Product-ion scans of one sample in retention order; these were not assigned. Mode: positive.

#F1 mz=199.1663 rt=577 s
STRONG (>15%) at m/z 69.070, 158.154, 55.054.
WEAK (<15%) at m/z 111.117, 83.085, 125.002, 70.074, 102.090, 133.975.

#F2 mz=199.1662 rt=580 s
STRONG (>15%) at m/z 69.070, 158.154, 55.054.
WEAK (<15%) at m/z 111.117, 125.003, 102.091, 70.073, 159.159, 106.992, 57.069, 116.977, 83.086, 133.976, 115.962, 157.102, 113.965, 117.959, 81.070, 143.014, 148.028.

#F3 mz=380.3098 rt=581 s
STRONG (>15%) at m/z 81.070, 245.153, 95.085, 147.116, 109.102, 107.086, 145.102, 133.101, 105.070, 161.133, 233.153, 119.086, 123.116, 159.116, 121.102, 215.180, 301.215, 219.138, 93.069, 69.069, 135.117, 187.147, 201.164, 89.059, 175.150, 88.040, 57.070, 205.122.

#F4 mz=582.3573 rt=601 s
STRONG (>15%) at m/z 269.227, 81.070, 159.117, 201.164, 213.165, 173.133, 161.132, 145.101, 187.148, 147.117, 199.148, 133.101, 89.060, 109.101, 95.085, 93.070, 119.085, 175.148, 107.085, 121.101, 131.086, 159.066, 123.116, 133.086, 135.117, 163.149, 185.132, 105.070.

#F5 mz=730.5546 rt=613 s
STRONG (>15%) at m/z 730.564.
WEAK (<15%) at m/z 184.074, 446.348, 502.353, 428.338.

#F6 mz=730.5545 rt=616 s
STRONG (>15%) at m/z 730.563.
WEAK (<15%) at m/z 184.073, 446.349, 428.337, 502.353.

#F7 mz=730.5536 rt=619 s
STRONG (>15%) at m/z 730.563.
WEAK (<15%) at m/z 184.073, 446.349, 575.505, 502.353, 428.339, 137.060, 185.076, 144.102, 625.485, 313.274.

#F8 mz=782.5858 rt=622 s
STRONG (>15%) at m/z 782.595, 184.073.
WEAK (<15%) at m/z 780.580, 185.077.

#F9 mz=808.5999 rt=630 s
STRONG (>15%) at m/z 808.610, 184.073.
WEAK (<15%) at m/z 806.595, 313.274, 338.342, 185.077, 504.368, 551.502, 522.380, 406.329.

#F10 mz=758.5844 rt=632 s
STRONG (>15%) at m/z 758.595, 184.073.
WEAK (<15%) at m/z 756.577, 573.489, 571.475, 285.243, 502.353, 474.379, 185.077, 520.363, 456.370.

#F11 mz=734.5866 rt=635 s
STRONG (>15%) at m/z 734.593, 732.578.
WEAK (<15%) at m/z 184.074, 731.566, 185.077, 446.344, 496.362, 730.564, 474.381, 428.335.

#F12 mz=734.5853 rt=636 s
STRONG (>15%) at m/z 734.594, 732.579.
WEAK (<15%) at m/z 184.074, 731.567, 185.077, 474.378, 446.349, 730.562, 478.352.

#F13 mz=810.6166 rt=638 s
STRONG (>15%) at m/z 184.073, 810.626, 313.274, 808.609.
WEAK (<15%) at m/z 185.076, 551.505, 314.277, 239.237, 539.289, 552.507, 807.598.

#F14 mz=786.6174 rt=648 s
STRONG (>15%) at m/z 184.073, 786.626, 305.212.
WEAK (<15%) at m/z 784.608, 359.258, 185.077, 306.215, 267.211, 201.164, 91.055, 285.222, 133.100.

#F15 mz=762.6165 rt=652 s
STRONG (>15%) at m/z 762.625, 760.610, 335.258, 184.073, 573.488.
WEAK (<15%) at m/z 305.211, 336.262, 574.492, 571.474, 231.175, 759.598, 311.257, 213.163, 285.243, 427.358, 185.077, 572.474, 535.435, 81.069, 189.164, 575.501, 93.069, 147.117, 306.213, 261.222, 500.394, 95.086, 173.133.

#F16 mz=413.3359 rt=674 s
STRONG (>15%) at m/z 413.342, 109.101, 69.070.
WEAK (<15%) at m/z 97.101, 123.117, 81.069, 95.086, 83.086, 101.059, 55.054, 287.201, 149.133, 147.117, 161.096, 125.060, 173.131, 119.085, 215.180, 315.231, 86.060, 121.104, 129.055, 85.101, 93.072, 179.108, 151.040, 145.101, 135.117.

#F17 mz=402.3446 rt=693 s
STRONG (>15%) at m/z 137.060, 177.092, 402.349, 138.066.
WEAK (<15%) at m/z 136.052, 69.070, 83.086, 178.095, 57.070, 163.076, 150.068, 71.085, 97.101, 201.164, 191.107, 85.102, 111.117, 55.054, 151.076, 109.066, 192.114.

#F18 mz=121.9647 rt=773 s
STRONG (>15%) at m/z 64.927, 62.929, 121.967, 107.072, 105.070, 81.069, 100.946, 93.058.
WEAK (<15%) at m/z 94.064, 120.054, 79.055.

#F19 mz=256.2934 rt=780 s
STRONG (>15%) at m/z 144.175, 71.085, 57.070, 145.178.
WEAK (<15%) at m/z 89.061, 72.088, 254.281, 87.044, 254.190, 133.087, 111.088, 99.046, 142.159.

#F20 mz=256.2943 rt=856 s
STRONG (>15%) at m/z 144.175, 71.085, 57.070.
WEAK (<15%) at m/z 145.178, 45.033, 89.060, 142.159, 58.074, 55.054.

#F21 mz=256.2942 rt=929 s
STRONG (>15%) at m/z 144.175, 57.070, 71.085.
WEAK (<15%) at m/z 145.179, 72.088, 89.062, 45.034, 142.158.

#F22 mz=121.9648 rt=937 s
STRONG (>15%) at m/z 62.929, 64.927, 120.082, 81.070, 82.066, 80.941, 62.049, 79.052, 106.029, 106.065, 94.029, 121.967.

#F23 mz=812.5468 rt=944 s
STRONG (>15%) at m/z 313.274, 184.074, 311.259, 314.278, 551.504.
WEAK (<15%) at m/z 239.237, 549.489, 539.290, 552.509, 465.252, 312.262, 550.491, 589.483, 339.289, 285.244, 540.291, 237.222, 185.077, 331.285.

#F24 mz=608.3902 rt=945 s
STRONG (>15%) at m/z 397.404, 398.408, 97.101, 83.085, 111.117, 69.070, 57.070.
WEAK (<15%) at m/z 379.393, 125.132, 71.085, 419.387, 139.149, 85.101, 414.431, 477.364, 361.383, 153.163, 151.148, 55.054, 81.069, 95.086, 167.180, 109.101, 123.117, 179.179, 165.164, 380.397, 494.388.

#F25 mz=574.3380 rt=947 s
STRONG (>15%) at m/z 97.101, 111.117, 83.086, 57.070, 69.070, 125.132, 71.086, 123.117, 397.407, 95.086, 137.132, 109.102, 81.070, 85.102, 151.148, 379.394, 398.409, 139.147.
WEAK (<15%) at m/z 153.164, 352.253, 121.101, 181.198, 207.212, 334.241, 55.054, 112.120, 419.387, 110.107.

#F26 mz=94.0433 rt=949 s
STRONG (>15%) at m/z 80.034, 94.045, 89.040, 71.029.
WEAK (<15%) at m/z 81.033, 54.033, 83.038, 53.038, 77.039, 78.033, 79.042, 82.013, 87.036, 92.043, 51.023, 83.105, 90.042.

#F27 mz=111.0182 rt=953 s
STRONG (>15%) at m/z 96.009, 87.004, 77.999.
WEAK (<15%) at m/z 106.015, 105.015, 108.958, 88.023, 56.965, 97.009, 68.993, 100.011, 55.054, 84.003, 103.018, 107.012, 79.018, 99.013, 88.004, 71.029, 94.015, 97.028.

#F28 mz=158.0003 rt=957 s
STRONG (>15%) at m/z 97.008, 125.003, 115.964, 116.976, 133.975, 106.992, 58.065, 56.964, 135.969, 74.937, 92.949, 110.958, 148.017, 46.029, 131.975, 76.932, 102.091, 85.065, 117.959.
WEAK (<15%) at m/z 120.024, 128.970, 112.953, 148.962, 126.044, 78.997, 130.965, 72.986, 57.069.

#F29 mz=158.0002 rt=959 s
STRONG (>15%) at m/z 125.002, 97.008, 116.976, 56.965, 106.992, 115.964, 58.065, 133.974, 148.018, 117.959, 135.969, 120.023, 74.937, 131.975, 92.949, 76.932, 128.968, 72.937, 78.997, 110.958.
WEAK (<15%) at m/z 72.986, 140.952, 63.002, 113.964, 108.959, 57.070, 112.954, 126.968.

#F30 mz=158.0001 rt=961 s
STRONG (>15%) at m/z 97.008, 125.002, 106.992, 116.976, 56.964, 115.964, 148.018, 58.065, 133.975, 78.997, 131.974, 102.091, 110.958, 120.024, 74.937, 117.960.
WEAK (<15%) at m/z 108.959, 92.948, 135.969, 148.963, 57.070, 63.002, 97.991, 126.969, 113.964, 115.039, 90.948, 140.950.

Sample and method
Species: Taonia atomaria
Mass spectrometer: LCMS q-TOF
Study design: Surface metabolome of the brown alga Taonia atomaria was compared between basal, median and apical thallus parts sampled at two sites. Surface extracts were made by a 5 s methanol dip and analysed by LC-QToF MS in positive mode.
This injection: extract: methanol surface dip (5 s); material: thallus surface
Dataset: Taonia atomaria intrathallE project LCMS pos
MassIVE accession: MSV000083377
